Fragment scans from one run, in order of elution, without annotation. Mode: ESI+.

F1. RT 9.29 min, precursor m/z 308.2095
#m/z (Th), int
81.0698, 459
83.0858, 293
95.0862, 521
97.1012, 279
109.1006, 355
217.1951, 357
235.2054, 612
253.2160, 1000
271.2262, 288
291.1634, 553
299.2066, 646
308.2110, 807

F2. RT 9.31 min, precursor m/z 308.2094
#m/z (Th), int
81.0697, 604
83.0852, 467
95.0851, 1000
217.1934, 586
235.2066, 621
253.2159, 559
291.1634, 615
299.2050, 753
299.7084, 480
308.2092, 673

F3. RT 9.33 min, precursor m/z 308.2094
#m/z (Th), int
95.0844, 1000
291.1638, 917
299.2049, 988

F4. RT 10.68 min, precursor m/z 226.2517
#m/z (Th), int
107.0862, 48
226.2520, 1000

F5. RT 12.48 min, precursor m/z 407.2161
#m/z (Th), int
144.0161, 103
251.1296, 51
407.2174, 1000

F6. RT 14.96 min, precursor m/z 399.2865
#m/z (Th), int
95.0854, 52
339.2656, 474
340.2670, 87
399.2862, 1000

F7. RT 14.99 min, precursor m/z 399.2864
#m/z (Th), int
95.0853, 28
339.2669, 361
340.2693, 55
399.2867, 1000

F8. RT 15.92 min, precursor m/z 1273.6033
#m/z (Th), int
581.2429, 134
582.2484, 45
637.3051, 1000
638.3087, 352
639.3097, 65
1273.6016, 603

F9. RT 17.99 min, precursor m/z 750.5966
#m/z (Th), int
301.1403, 160
413.2651, 1000
414.2685, 297
415.2706, 45

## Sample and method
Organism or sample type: Burkholderia
MS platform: impact
Time: 24 h
Strain: Burkholderia thailandensis E264
Extract: ethyl acetate
Medium: LB
Study: Burkholderia trimethoprim LB
Keywords: Burkholderia, Trimethoprim
